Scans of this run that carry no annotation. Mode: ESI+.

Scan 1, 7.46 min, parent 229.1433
83.117 = 4
88.104 = 3
111.051 = 6
129.057 = 32
141.060 = 4
147.033 = 39
193.097 = 11
196.996 = 3
211.118 = 100

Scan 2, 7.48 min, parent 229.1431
111.102 = 6
129.108 = 31
141.160 = 4
147.120 = 37
193.163 = 11
211.160 = 100

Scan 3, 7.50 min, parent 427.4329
340.119 = 35
395.378 = 100
396.109 = 33
413.468 = 11

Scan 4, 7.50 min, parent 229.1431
83.115 = 5
111.063 = 6
129.072 = 33
141.101 = 4
147.059 = 40
193.132 = 13
211.145 = 100

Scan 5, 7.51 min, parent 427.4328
339.367 = 73
340.011 = 99
395.393 = 76
396.014 = 100
413.421 = 19

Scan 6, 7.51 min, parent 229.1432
111.082 = 6
129.066 = 35
141.077 = 4
142.096 = 3
147.053 = 39
193.095 = 13
197.101 = 3
211.121 = 100

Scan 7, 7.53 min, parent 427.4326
339.345 = 58
340.021 = 72
395.280 = 100
396.099 = 50
413.376 = 16

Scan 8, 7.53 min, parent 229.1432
111.111 = 6
129.106 = 34
141.163 = 5
147.077 = 38
193.148 = 12
211.178 = 100

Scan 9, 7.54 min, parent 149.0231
107.080 = 12
116.978 = 11
118.948 = 5
120.984 = 100
131.062 = 32

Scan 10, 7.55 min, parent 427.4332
338.856 = 5
339.777 = 100
396.184 = 28
413.485 = 11

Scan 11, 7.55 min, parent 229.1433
83.120 = 4
88.124 = 3
111.070 = 5
129.093 = 32
141.100 = 5
147.051 = 36
193.121 = 11
197.020 = 3
211.132 = 100

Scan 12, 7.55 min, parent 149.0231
93.108 = 5
107.072 = 10
117.006 = 16
118.986 = 7
121.008 = 100
131.040 = 33

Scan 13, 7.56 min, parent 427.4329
339.709 = 95
395.690 = 100
413.404 = 9

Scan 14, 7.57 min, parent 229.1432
88.100 = 4
111.076 = 6
129.054 = 32
141.104 = 4
147.055 = 39
193.122 = 12
211.119 = 100

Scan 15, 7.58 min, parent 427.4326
339.715 = 100
395.353 = 63
396.042 = 57
413.403 = 8

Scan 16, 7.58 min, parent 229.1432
83.091 = 4
111.109 = 6
129.062 = 31
141.080 = 4
142.126 = 4
147.069 = 36
193.100 = 11
211.141 = 100

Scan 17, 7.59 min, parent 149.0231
107.114 = 9
117.080 = 13
118.997 = 5
121.036 = 100
131.043 = 27

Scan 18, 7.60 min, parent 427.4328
338.798 = 4
339.727 = 100
357.435 = 10
395.343 = 81
396.065 = 39
413.402 = 10

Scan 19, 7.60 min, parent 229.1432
83.100 = 4
111.092 = 7
129.082 = 34
141.079 = 4
147.077 = 41
193.107 = 13
197.022 = 3
211.138 = 100

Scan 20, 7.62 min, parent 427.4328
338.804 = 4
339.731 = 100
395.241 = 62
395.982 = 57
413.464 = 11

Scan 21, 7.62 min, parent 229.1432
88.118 = 3
111.086 = 6
129.059 = 33
141.157 = 5
147.064 = 40
193.111 = 12
211.138 = 100

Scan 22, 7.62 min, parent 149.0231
93.086 = 5
107.072 = 10
117.016 = 14
119.033 = 5
121.009 = 100
131.063 = 31

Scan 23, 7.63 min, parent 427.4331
339.420 = 87
340.043 = 83
395.397 = 76
396.008 = 100
413.376 = 17

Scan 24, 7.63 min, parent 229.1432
83.087 = 4
111.068 = 6
129.094 = 36
141.099 = 4
147.073 = 41
193.115 = 12
211.159 = 100

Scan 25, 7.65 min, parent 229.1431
83.101 = 4
88.119 = 3
111.078 = 6
129.078 = 33
141.103 = 4
147.065 = 41
193.109 = 12
197.049 = 4
211.126 = 100

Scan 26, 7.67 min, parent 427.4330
338.841 = 3
339.714 = 96
357.404 = 9
394.821 = 18
395.717 = 100
413.390 = 10

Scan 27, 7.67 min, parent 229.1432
111.135 = 6
129.111 = 36
141.153 = 4
147.087 = 39
193.146 = 13
197.182 = 4
211.152 = 100

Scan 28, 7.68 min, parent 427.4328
340.139 = 48
394.487 = 20
395.438 = 100
396.080 = 56
413.352 = 18

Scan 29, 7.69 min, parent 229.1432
88.124 = 4
111.060 = 7
129.075 = 34
141.094 = 4
147.053 = 40
193.081 = 11
196.998 = 3
211.096 = 100

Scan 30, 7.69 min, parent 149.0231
93.074 = 4
107.112 = 11
117.034 = 17
119.007 = 5
121.031 = 100
131.061 = 24

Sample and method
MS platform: LTQ Orbitrap Velos (Thermo Scientific)
Study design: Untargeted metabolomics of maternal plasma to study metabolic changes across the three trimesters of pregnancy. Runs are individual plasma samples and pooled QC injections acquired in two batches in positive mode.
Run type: pooled QC
Dataset: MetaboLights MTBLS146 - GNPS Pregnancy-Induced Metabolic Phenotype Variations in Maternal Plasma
